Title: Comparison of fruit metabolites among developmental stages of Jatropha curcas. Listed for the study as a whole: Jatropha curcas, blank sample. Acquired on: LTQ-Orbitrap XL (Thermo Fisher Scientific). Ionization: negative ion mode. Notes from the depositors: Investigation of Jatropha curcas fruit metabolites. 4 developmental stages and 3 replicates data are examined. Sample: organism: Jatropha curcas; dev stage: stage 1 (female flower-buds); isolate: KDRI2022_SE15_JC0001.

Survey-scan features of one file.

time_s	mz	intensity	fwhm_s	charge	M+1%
2978	644.958	1.6e5	23	-	-
2978	849.520	1.6e5	18	-	-
2980	519.367	2.2e5	14	1	37
2984	865.295	3.0e5	231	-	-
2987	699.205	1.7e5	243	-	-
2993	719.192	2.5e5	366	-	-
2994	866.298	1.5e5	69	-	-
3005	555.283	2.9e5	27	1	36
3007	1049.287	2.9e5	585	-	-
3007	389.245	1.9e5	12	1	26
3019	477.324	1.5e5	16	-	-
3021	886.454	9.2e5	270	1	53
3021	519.335	8.1e5	20	1	20
3021	583.351	7.3e5	12	1	25
3021	219.965	4.5e5	1000	1	7
3021	565.340	4.4e5	14	1	18
3021	505.373	4.1e5	14	1	20
3021	304.112	3.8e5	862	-	-
3021	325.183	3.7e5	28	1	19
3021	350.097	2.3e5	50	1	16
3021	453.270	1.7e5	14	-	-
3021	808.477	1.6e5	12	1	42
3023	222.956	5.9e5	489	-	-
3023	756.373	1.5e5	34	1	45
3026	513.301	3.6e5	27	1	19
3026	421.225	1.9e5	16	1	29
3028	495.345	4.9e5	145	1	24
3041	322.122	1.5e5	206	-	-
3042	574.325	3.0e5	52	-	-
3051	353.199	1.1e6	18	1	14
3060	953.746	3.0e5	29	1	73
3060	1141.493	1.9e5	25	1	60
3062	849.520	1.9e5	29	1	49
3062	1027.765	1.4e5	30	-	-
3064	521.200	1.5e5	11	-	-
3082	574.325	3.9e5	110	-	-
3084	576.321	1.7e5	22	-	-
3087	581.298	6.0e5	36	-	-
3089	723.552	1.5e5	161	-	-
3094	704.566	5.6e5	366	-	-
3094	582.301	1.7e5	31	-	-
3098	575.318	6.4e5	182	1	27
3098	680.548	4.4e5	436	1	25
3100	753.562	5.5e5	431	1	52
3100	825.585	2.2e5	390	-	-
3102	705.569	2.3e5	187	-	-
3102	779.588	2.2e5	195	-	-
3112	397.225	5.5e5	22	1	23
3112	778.585	4.2e5	390	-	-
3132	507.107	5.3e5	13	1	30
3140	600.340	4.8e5	196	-	-
3160	862.543	7.9e5	402	-	-
3160	752.569	7.2e5	393	-	-
3160	757.314	4.7e5	193	1	47
3161	697.293	1.8e5	29	1	32
3161	441.251	1.8e5	25	1	27
3161	1067.699	1.7e5	293	-	-
3185	1068.657	1.6e5	329	-	-
3212	293.178	9.5e5	36	-	-
3217	294.182	1.5e5	33	-	-
3255	865.531	1.9e5	372	-	-
3259	992.687	6.2e5	418	-	-
3281	1065.701	9.8e5	343	-	-
3281	535.065	3.8e5	20	1	30
3306	1234.842	1.9e5	14	1	48
3306	1233.838	1.5e5	16	-	-
3315	325.183	5.6e5	121	-	-
3317	967.762	1.4e5	105	1	62
3330	935.559	7.3e5	338	-	-
3330	679.337	2.8e5	351	1	48
3335	863.536	9.6e5	408	1	55
3335	936.561	4.7e5	347	-	-
3337	937.555	5.3e5	335	-	-
3364	1066.703	3.7e5	354	-	-
3366	993.679	2.1e5	379	-	-
3366	999.860	1.5e5	103	-	-
3369	1303.967	2.2e5	250	-	-
3371	1138.717	2.0e5	343	-	-
3391	938.558	3.6e5	327	-	-
3391	1139.720	1.9e5	291	-	-
3400	1302.964	2.3e5	246	-	-
3409	779.560	1.5e5	277	-	-
3415	112.985	7.8e5	11	-	-
3415	505.373	5.8e5	5	-	-
3415	716.593	4.6e5	103	-	-
